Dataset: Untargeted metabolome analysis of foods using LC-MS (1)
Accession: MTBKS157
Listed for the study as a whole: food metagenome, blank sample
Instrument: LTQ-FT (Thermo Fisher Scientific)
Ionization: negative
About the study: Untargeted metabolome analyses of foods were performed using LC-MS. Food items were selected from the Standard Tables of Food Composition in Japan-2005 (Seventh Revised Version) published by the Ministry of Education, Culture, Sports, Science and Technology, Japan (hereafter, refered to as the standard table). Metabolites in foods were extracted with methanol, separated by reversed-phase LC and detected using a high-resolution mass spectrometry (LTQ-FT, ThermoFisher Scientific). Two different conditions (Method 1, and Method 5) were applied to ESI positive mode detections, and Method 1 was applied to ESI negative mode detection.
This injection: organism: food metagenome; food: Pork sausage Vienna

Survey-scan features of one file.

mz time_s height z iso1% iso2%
752.641 5447 3.8e3 1 50 -
504.271 5450 6.8e3 - - -
500.396 5453 2.5e4 1 28 -
927.658 5453 7.4e3 1 54 37
1005.632 5453 3.0e3 1 70 -
295.228 5455 6.9e3 1 20 -
494.242 5455 4.1e3 - - -
1032.573 5455 2.9e3 1 54 -
491.133 5455 2.7e3 - - -
713.333 5458 7.4e3 1 38 -
490.367 5460 4.4e3 1 29 26
454.153 5460 2.8e3 - - -
917.697 5463 4.3e3 1 39 -
911.562 5468 3.2e3 1 62 -
339.236 5470 2.8e3 - - -
953.674 5470 2.6e3 - - -
778.656 5476 3.1e3 1 40 -
643.365 5476 2.7e3 - - -
526.412 5478 2.1e4 1 30 5
1227.549 5478 4.8e3 1 69 39
516.383 5478 4.0e3 - - -
337.311 5478 3.7e3 1 36 -
604.318 5478 2.7e3 1 43 -
366.265 5484 2.7e3 - - -
614.346 5486 1.7e4 1 32 -
642.362 5486 9.2e3 - - -
621.295 5486 8.4e3 - - -
359.262 5486 5.0e3 1 29 -
582.510 5486 3.6e3 1 36 -
619.271 5489 3.5e3 - - -
554.326 5495 3.6e3 - - -
271.228 5503 2.9e4 1 15 -
438.291 5511 4.3e3 - - -
383.291 5511 2.7e3 - - -
595.289 5516 3.4e4 - - -
339.236 5516 3.1e3 - - -
454.153 5518 2.9e3 1 29 87
490.130 5521 1.6e4 1 21 100
784.448 5521 1.1e4 1 50 68
875.590 5521 4.5e3 - - -
425.240 5521 3.6e3 - - -
878.609 5524 1.4e4 - - -
383.292 5524 1.1e4 1 21 -
596.292 5524 9.6e3 1 21 -
438.292 5524 7.0e3 1 22 -
494.124 5524 5.2e3 1 22 -
899.587 5526 6.2e3 1 51 -
496.258 5526 5.3e3 1 28 37
504.310 5529 2.4e4 1 27 -
506.287 5529 6.5e3 1 28 -
943.616 5529 4.7e3 1 52 -
846.555 5529 4.1e3 1 44 -
832.574 5529 3.6e3 1 59 -
877.605 5531 3.3e4 - - -
295.228 5531 6.7e3 1 22 -
879.612 5531 3.8e3 1 20 -
1316.914 5531 3.0e3 1 85 -
800.585 5531 2.7e3 1 56 -
814.563 5531 2.6e3 - - -
957.632 5537 3.4e3 1 46 -
440.306 5539 4.2e3 - - -
552.427 5544 6.9e3 1 32 -
416.281 5544 2.6e3 - - -
550.141 5550 2.7e3 - - -
321.244 5558 3.6e3 1 26 -
509.291 5569 4.6e3 1 35 -
297.244 5569 3.8e3 - - -
1152.643 5569 3.8e3 1 71 34
749.310 5574 2.7e3 1 39 -
580.318 5577 3.0e3 1 40 29
590.346 5580 1.5e4 1 29 -
1176.641 5580 8.6e3 1 73 27
901.607 5583 4.6e3 1 43 -
531.348 5585 6.0e3 1 32 -
681.307 5588 4.1e3 1 48 -
466.294 5598 1.8e4 1 20 -
1007.647 5598 7.1e3 - - -
690.537 5598 2.6e3 - - -
929.599 5601 9.1e3 - - -
980.645 5606 3.5e3 1 41 55
856.575 5609 7.8e3 - - -
683.323 5609 4.7e3 1 63 -
981.631 5609 4.0e3 - - -
1146.631 5609 2.9e3 1 103 -
613.793 5609 2.6e3 - - -
530.287 5611 1.1e4 - - -
930.603 5611 3.9e3 1 47 -
839.567 5611 3.3e3 - - -
465.306 5611 3.2e3 - - -
948.589 5613 1.4e4 - - -
462.288 5613 7.7e3 - - -
1127.649 5613 5.6e3 - - -
1122.376 5613 5.1e3 - - -
462.283 5613 4.1e3 - - -
1343.907 5613 3.0e3 - - -
1348.940 5613 2.9e3 - - -
870.555 5616 9.3e3 - - -
1120.628 5616 6.5e3 - - -
1410.899 5616 5.8e3 1 122 -
888.565 5616 4.8e3 - - -
